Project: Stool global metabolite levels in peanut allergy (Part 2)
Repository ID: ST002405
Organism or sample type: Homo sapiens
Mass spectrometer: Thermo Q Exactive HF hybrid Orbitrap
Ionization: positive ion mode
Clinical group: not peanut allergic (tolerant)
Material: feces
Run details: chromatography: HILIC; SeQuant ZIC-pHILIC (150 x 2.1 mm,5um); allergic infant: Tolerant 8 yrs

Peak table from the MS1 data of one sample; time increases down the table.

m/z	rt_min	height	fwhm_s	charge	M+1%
317.1834	6.06	1.0e5	9	-	-
236.1846	6.08	3.4e5	107	-	-
114.0667	6.08	3.1e5	15	-	-
189.0954	6.08	2.7e5	35	-	-
88.0221	6.08	2.3e5	17	-	-
144.0770	6.08	2.2e5	9	-	-
211.1082	6.08	1.8e5	9	-	-
101.0796	6.08	1.7e5	25	-	-
354.2861	6.08	1.5e5	8	-	-
195.0766	6.08	1.4e5	24	-	-
160.0429	6.08	1.3e5	17	-	-
143.0706	6.08	1.2e5	43	-	-
152.0710	6.10	3.7e5	12	-	-
154.0865	6.10	2.5e5	16	-	-
151.0617	6.10	2.5e5	5	-	-
135.1020	6.10	2.4e5	22	-	-
194.1180	6.10	1.5e5	26	-	-
190.0900	6.10	1.3e5	12	-	-
312.1430	6.10	1.3e5	13	-	-
308.1123	6.12	5.7e5	28	-	-
220.1772	6.12	5.4e5	11	-	-
219.0871	6.12	2.5e5	20	-	-
216.1234	6.12	2.3e5	43	-	-
352.1596	6.12	2.1e5	26	-	-
197.1287	6.12	1.7e5	11	-	-
239.1391	6.12	1.4e5	52	-	-
219.3451	6.12	1.4e5	24	-	-
124.0762	6.12	1.3e5	31	-	-
187.0606	6.12	1.2e5	13	-	-
220.8966	6.12	1.2e5	20	-	-
154.0154	6.12	1.1e5	24	-	-
187.0717	6.12	1.1e5	12	-	-
254.1242	6.14	4.7e5	36	-	-
256.0804	6.14	2.9e5	28	-	-
305.1874	6.14	2.7e5	36	-	-
352.1627	6.14	2.1e5	22	-	-
187.0967	6.14	2.1e5	22	-	-
267.1328	6.14	2.1e5	55	-	-
276.1426	6.14	2.0e5	17	-	-
168.1023	6.14	2.0e5	43	-	-
132.1023	6.14	1.7e5	24	-	-
319.1271	6.14	1.6e5	29	-	-
213.0870	6.14	1.5e5	22	-	-
234.0776	6.14	1.5e5	9	-	-
230.1503	6.14	1.5e5	11	-	-
270.0960	6.14	1.4e5	26	-	-
245.1013	6.14	1.3e5	43	-	-
208.0971	6.14	1.3e5	5	-	-
342.1526	6.14	1.2e5	18	-	-
190.1269	6.14	1.2e5	47	-	-
237.1237	6.14	1.1e5	21	-	-
285.1452	6.14	1.1e5	7	-	-
259.0780	6.14	1.1e5	5	-	-
278.1606	6.14	1.0e5	42	-	-
314.2058	6.16	4.8e5	29	1	20
314.2085	6.16	4.6e5	31	1	21
222.0871	6.16	4.3e5	23	-	-
209.0647	6.16	4.0e5	16	-	-
180.0658	6.16	4.0e5	27	-	-
142.0867	6.16	3.1e5	20	-	-
278.1242	6.16	3.1e5	28	-	-
248.1123	6.16	3.0e5	43	-	-
126.0554	6.16	2.9e5	25	-	-
188.0379	6.16	2.7e5	25	-	-
202.0709	6.16	2.5e5	26	-	-
236.0910	6.16	2.4e5	34	-	-
280.1300	6.16	2.3e5	20	-	-
214.1189	6.16	2.3e5	11	-	-
267.1350	6.16	2.3e5	21	-	-
153.0663	6.16	2.2e5	31	-	-
157.0864	6.16	2.1e5	23	-	-
191.1108	6.16	1.8e5	21	-	-
261.0960	6.16	1.7e5	9	-	-
130.0865	6.16	1.6e5	14	-	-
238.1077	6.16	1.5e5	35	-	-
280.1191	6.16	1.5e5	68	-	-
136.0761	6.16	1.4e5	20	-	-
211.1330	6.16	1.4e5	24	-	-
308.1321	6.16	1.3e5	11	-	-
309.1573	6.16	1.2e5	6	-	-
214.0915	6.16	1.2e5	21	-	-
148.0619	6.16	1.2e5	15	-	-
322.1375	6.16	1.1e5	8	-	-
375.1913	6.16	1.1e5	15	-	-
170.0563	6.16	1.0e5	14	-	-
151.0618	6.19	5.2e5	12	-	-
254.1223	6.19	5.0e5	31	-	-
274.1273	6.19	4.2e5	9	-	-
213.1064	6.19	4.2e5	19	-	-
227.1029	6.19	4.1e5	30	-	-
229.0641	6.19	3.0e5	28	-	-
144.0771	6.19	2.7e5	14	-	-
204.0871	6.19	2.5e5	33	-	-
325.0803	6.19	2.5e5	20	-	-
223.1073	6.19	2.2e5	30	-	-
210.0764	6.19	1.8e5	14	-	-
285.1568	6.19	1.5e5	17	-	-
134.0276	6.19	1.5e5	13	-	-
169.0861	6.19	1.4e5	17	-	-
218.1392	6.19	1.3e5	69	-	-
117.0551	6.19	1.3e5	28	-	-
239.1029	6.19	1.3e5	17	-	-
212.1279	6.19	1.2e5	37	-	-
234.0976	6.19	1.2e5	43	-	-
126.0918	6.19	1.2e5	9	-	-
134.0967	6.19	1.1e5	23	-	-
213.1241	6.19	1.1e5	26	-	-
294.2534	6.19	1.1e5	11	-	-
328.1380	6.19	1.1e5	72	-	-
148.0614	6.19	1.1e5	21	-	-
220.2371	6.19	1.1e5	16	-	-
257.1122	6.21	5.0e5	28	1	9
116.0711	6.21	3.2e5	18	-	-
135.1020	6.21	3.1e5	23	-	-
278.1220	6.21	2.3e5	23	-	-
270.1333	6.21	2.2e5	112	-	-
115.0505	6.21	2.0e5	12	-	-
298.1775	6.21	1.8e5	31	-	-
229.1550	6.21	1.8e5	22	-	-
181.0972	6.21	1.5e5	9	-	-
251.1131	6.21	1.5e5	19	-	-
354.1751	6.21	1.4e5	33	-	-
234.0788	6.21	1.4e5	17	-	-
184.0719	6.21	1.2e5	22	-	-
266.1013	6.21	1.2e5	14	-	-
98.0606	6.21	1.1e5	11	-	-
246.1695	6.21	1.1e5	19	-	-
258.1082	6.21	1.1e5	22	-	-
224.1128	6.23	4.3e5	25	-	-
305.1256	6.23	2.6e5	20	-	-
276.1451	6.23	2.1e5	80	-	-
152.1285	6.23	1.7e5	77	-	-
219.0868	6.23	1.7e5	19	-	-
134.0271	6.23	1.6e5	23	-	-
211.1083	6.23	1.5e5	22	-	-
308.1353	6.23	1.5e5	44	-	-
197.0814	6.23	1.5e5	15	-	-
229.1434	6.23	1.4e5	37	-	-
201.1237	6.23	1.4e5	24	-	-
288.1454	6.23	1.3e5	22	-	-
283.1411	6.23	1.3e5	20	-	-
317.1806	6.23	1.2e5	23	-	-
220.0615	6.26	4.9e5	15	1	11
181.1056	6.26	3.1e5	26	-	-
228.1229	6.26	2.7e5	39	-	-
246.0971	6.26	2.3e5	37	-	-
302.1587	6.26	2.2e5	8	-	-
167.0917	6.26	1.7e5	11	-	-
150.0918	6.26	1.6e5	7	-	-
255.1585	6.26	1.2e5	23	-	-
259.0796	6.26	1.1e5	29	-	-
274.1287	6.28	3.9e5	30	-	-
305.1225	6.28	3.0e5	23	-	-
304.1399	6.28	2.3e5	32	-	-
208.0973	6.28	2.2e5	26	-	-
130.0868	6.28	1.8e5	29	-	-
283.1387	6.28	1.3e5	49	-	-
197.1291	6.28	1.1e5	11	-	-
260.1614	6.30	4.2e5	31	-	-
225.1230	6.30	3.2e5	20	-	-
166.1078	6.30	2.8e5	18	-	-
245.0952	6.30	2.7e5	21	-	-
202.0717	6.30	2.7e5	21	-	-
228.0972	6.30	2.0e5	29	-	-
264.1452	6.30	1.8e5	14	-	-
209.1023	6.30	1.6e5	39	-	-
306.1433	6.30	1.6e5	29	-	-
192.0870	6.30	1.6e5	19	-	-
171.0655	6.30	1.4e5	37	-	-
185.1287	6.30	1.3e5	13	-	-
252.0869	6.30	1.1e5	20	-	-
230.1025	6.33	4.2e5	15	-	-
260.1594	6.33	3.6e5	28	-	-
189.0762	6.33	3.5e5	25	-	-
325.0835	6.33	2.6e5	20	-	-
236.0925	6.33	2.4e5	43	-	-
199.1081	6.33	2.4e5	8	-	-
298.1747	6.33	2.2e5	22	-	-
228.0986	6.33	2.0e5	23	-	-
295.1281	6.33	1.9e5	23	-	-
301.1575	6.33	1.4e5	57	-	-
221.0925	6.33	1.3e5	30	-	-
232.1544	6.33	1.2e5	15	-	-
261.1455	6.33	1.2e5	25	-	-
151.0757	6.33	1.2e5	28	-	-
346.2114	6.33	1.1e5	20	-	-
284.1853	6.33	1.1e5	21	-	-
434.2552	6.33	1.1e5	28	-	-
215.1394	6.35	6.5e5	37	-	-
126.0555	6.35	2.6e5	14	-	-
246.1456	6.35	2.1e5	20	-	-
150.1129	6.35	1.9e5	11	-	-
233.1130	6.35	1.2e5	26	-	-
177.5924	6.35	1.2e5	11	-	-
328.1406	6.35	1.1e5	21	-	-
290.1726	6.35	1.0e5	16	-	-
246.0984	6.37	2.0e5	32	-	-
136.0908	6.37	1.8e5	9	-	-
304.1378	6.37	1.7e5	28	-	-
201.0957	6.37	1.6e5	25	-	-
274.1294	6.40	3.3e5	14	-	-
137.0592	6.40	2.9e5	18	-	-
267.1239	6.40	2.5e5	21	-	-
295.1414	6.40	1.7e5	20	-	-
188.0380	6.40	1.5e5	12	-	-
261.1438	6.40	1.3e5	37	-	-
332.1326	6.40	1.3e5	23	-	-
229.0649	6.40	1.1e5	8	-	-
267.1214	6.43	2.5e5	18	-	-
285.1318	6.43	1.8e5	25	-	-
325.1744	6.43	1.8e5	36	-	-
246.1439	6.43	1.8e5	33	-	-
638.3317	6.43	1.7e5	34	-	-
229.1558	6.43	1.1e5	11	-	-
229.0409	6.45	6.0e5	19	-	-
208.0608	6.45	4.3e5	17	-	-
142.0616	6.45	3.9e5	15	-	-
158.0968	6.45	3.5e5	17	-	-
225.1238	6.45	2.7e5	9	-	-
285.1345	6.45	2.4e5	14	-	-
227.1036	6.45	2.2e5	24	-	-
264.1070	6.45	1.7e5	22	-	-
227.1277	6.45	1.1e5	15	-	-
99.0447	6.47	5.0e5	20	-	-
214.0908	6.47	4.5e5	20	-	-
302.1594	6.47	2.7e5	20	-	-
260.0930	6.47	1.9e5	9	-	-
236.0921	6.47	1.6e5	20	-	-
245.1030	6.47	1.2e5	22	-	-
225.0866	6.47	1.1e5	28	-	-
210.1128	6.49	2.1e5	33	-	-
136.0330	6.49	2.0e5	14	-	-
237.0879	6.49	1.9e5	18	-	-
246.1460	6.49	1.8e5	14	-	-
210.0768	6.49	1.5e5	10	-	-
268.1191	6.49	1.5e5	32	-	-
278.1247	6.49	1.4e5	9	-	-
198.1131	6.49	1.3e5	17	-	-
245.1124	6.49	1.3e5	43	-	-
308.1983	6.49	1.1e5	29	-	-
230.1503	6.51	5.7e5	22	-	-
637.3251	6.51	4.9e5	32	-	-
173.0811	6.51	4.6e5	21	-	-
196.0609	6.51	4.5e5	20	-	-
132.1023	6.51	2.3e5	17	-	-
228.0876	6.51	2.0e5	31	-	-
234.0985	6.51	1.9e5	15	-	-
306.1462	6.51	1.8e5	18	-	-
295.1388	6.51	1.7e5	28	-	-
248.1485	6.51	1.7e5	17	-	-
260.0910	6.51	1.6e5	21	-	-
126.0555	6.51	1.5e5	14	-	-
269.1144	6.51	1.3e5	37	-	-
195.1132	6.51	1.1e5	44	-	-
239.1756	6.53	4.4e5	22	-	-
637.3220	6.53	4.3e5	29	-	-
158.1180	6.53	2.8e5	48	-	-
258.1440	6.53	2.1e5	26	-	-
234.0971	6.53	2.0e5	21	-	-
215.0918	6.53	1.9e5	49	-	-
308.1954	6.53	1.9e5	30	-	-
131.0708	6.53	1.8e5	17	-	-
348.1419	6.53	1.7e5	14	-	-
237.0859	6.53	1.7e5	18	-	-
316.1401	6.53	1.5e5	41	-	-
264.1096	6.53	1.1e5	15	-	-
254.1399	6.53	1.1e5	28	-	-
177.1318	6.53	1.1e5	25	-	-
264.0971	6.55	6.3e5	21	1	13
240.0987	6.55	4.0e5	26	-	-
234.1345	6.55	3.4e5	19	-	-
118.0867	6.55	2.6e5	38	-	-
216.1234	6.55	2.5e5	30	-	-
258.1460	6.55	2.5e5	25	-	-
165.0551	6.55	2.1e5	23	-	-
243.1046	6.55	2.1e5	22	-	-
211.1188	6.55	1.9e5	28	-	-
158.0565	6.55	1.6e5	19	-	-
197.0813	6.55	1.4e5	22	-	-
90.0557	6.55	1.3e5	19	-	-
95.0609	6.55	1.3e5	12	-	-
199.0605	6.55	1.3e5	7	-	-
255.1444	6.55	1.2e5	31	-	-
266.1234	6.55	1.2e5	28	-	-
112.0398	6.58	2.4e5	15	-	-
116.0710	6.58	1.7e5	58	-	-
240.0969	6.60	3.0e5	28	-	-
234.1333	6.60	2.6e5	40	-	-
171.1169	6.60	2.1e5	20	-	-
159.0769	6.63	2.6e5	23	-	-
81.0341	6.63	1.8e5	22	-	-
254.1376	6.63	1.7e5	16	-	-
164.0745	6.63	1.5e5	18	-	-
204.1062	6.63	1.2e5	18	-	-
167.0699	6.63	1.1e5	11	-	-
200.1032	6.65	4.7e5	23	-	-
294.1531	6.65	2.1e5	26	-	-
201.0874	6.65	2.1e5	29	-	-
224.1137	6.65	1.9e5	12	-	-
241.0892	6.65	1.6e5	27	-	-
316.1380	6.65	1.4e5	32	-	-
269.1124	6.65	1.4e5	37	-	-
172.0741	6.65	1.3e5	12	-	-
288.1072	6.65	1.2e5	24	-	-
209.0927	6.65	1.1e5	23	-	-
219.0874	6.65	1.1e5	55	-	-
167.0378	6.65	1.1e5	10	-	-
191.1112	6.65	1.1e5	21	-	-
214.0706	6.65	1.1e5	29	-	-
256.1303	6.68	3.8e5	26	-	-
128.0710	6.68	2.7e5	16	-	-
165.0583	6.68	2.4e5	17	-	-
213.0986	6.68	1.7e5	10	-	-
100.0400	6.68	1.6e5	14	-	-
273.0893	6.68	1.4e5	24	-	-
201.0333	6.68	1.3e5	18	-	-
277.1198	6.68	1.2e5	28	-	-
173.0923	6.70	5.4e5	24	-	-
273.1932	6.70	4.2e5	26	1	17
194.0849	6.70	3.8e5	10	-	-
110.0606	6.70	3.7e5	15	-	-
258.1075	6.70	3.7e5	18	-	-
296.1142	6.70	3.3e5	31	-	-
294.1562	6.70	2.3e5	28	-	-
290.1247	6.70	1.7e5	53	-	-
268.1166	6.70	1.5e5	40	-	-
225.1239	6.70	1.3e5	11	-	-
335.1304	6.70	1.2e5	25	-	-
241.1537	6.72	3.2e5	8	-	-
296.1115	6.72	3.2e5	28	-	-
256.1280	6.72	3.1e5	33	-	-
189.0872	6.72	3.1e5	20	-	-
111.0446	6.72	2.1e5	36	-	-
240.1354	6.72	1.1e5	21	-	-
266.1339	6.72	1.1e5	19	-	-
281.1510	6.74	3.4e5	31	-	-
170.0929	6.74	1.6e5	17	-	-
265.1191	6.74	1.0e5	25	-	-
230.0492	6.76	2.4e5	6	-	-
473.2374	6.76	2.0e5	26	-	-
238.1305	6.76	1.9e5	29	-	-
216.1344	6.78	6.1e5	20	-	-
185.1111	6.78	5.7e5	17	-	-
265.1305	6.78	5.2e5	9	-	-
258.1096	6.78	3.3e5	17	-	-
273.1909	6.78	3.2e5	27	-	-
175.1082	6.78	2.5e5	14	-	-
100.1127	6.78	2.2e5	22	-	-
182.1027	6.78	2.1e5	31	-	-
270.1347	6.78	1.9e5	67	-	-
204.1595	6.78	1.9e5	19	-	-
269.1510	6.78	1.9e5	17	-	-
211.0712	6.78	1.7e5	20	-	-
225.1243	6.78	1.5e5	15	-	-
214.0721	6.78	1.4e5	22	-	-
166.1076	6.78	1.4e5	18	-	-
129.0663	6.78	1.4e5	24	-	-
231.1344	6.78	1.3e5	27	-	-
228.1240	6.78	1.2e5	18	-	-
209.1289	6.78	1.2e5	19	-	-
113.0351	6.78	1.1e5	16	-	-
304.1403	6.78	1.1e5	15	-	-
257.1506	6.81	6.3e5	25	-	-
187.0540	6.81	3.3e5	18	-	-
259.1278	6.81	3.3e5	56	-	-
247.1090	6.81	2.7e5	16	-	-
100.1125	6.81	2.3e5	8	-	-
184.1084	6.81	2.3e5	16	-	-
247.1068	6.81	2.1e5	22	-	-
211.0722	6.81	2.1e5	15	-	-
473.2427	6.81	2.0e5	27	-	-
180.0659	6.81	1.8e5	23	-	-
214.1193	6.81	1.7e5	23	-	-
271.1390	6.81	1.3e5	15	-	-
342.1566	6.81	1.2e5	22	-	-
194.1396	6.81	1.2e5	19	-	-
145.0498	6.81	1.2e5	17	-	-
289.0900	6.81	1.2e5	21	-	-
287.1609	6.81	1.1e5	24	-	-
296.1592	6.81	1.1e5	26	-	-
241.0831	6.81	1.1e5	7	-	-
289.2120	6.81	1.1e5	13	-	-
266.1233	6.81	1.0e5	18	-	-
241.1547	6.83	5.9e5	23	1	13
257.1486	6.83	5.1e5	23	-	-
143.0816	6.83	3.9e5	15	-	-
281.1483	6.83	3.8e5	27	-	-
168.0151	6.83	3.7e5	15	-	-
238.1287	6.83	2.7e5	23	-	-
206.1384	6.83	2.6e5	27	-	-
132.1023	6.83	2.5e5	20	-	-
204.0871	6.83	2.3e5	38	-	-
213.1242	6.83	2.1e5	16	-	-
156.1022	6.83	2.0e5	34	-	-
258.1347	6.83	2.0e5	20	-	-
141.4642	6.83	1.8e5	11	-	-
229.1193	6.83	1.8e5	39	-	-
269.1484	6.83	1.8e5	25	-	-
286.1287	6.83	1.7e5	45	-	-
145.0692	6.83	1.3e5	26	-	-
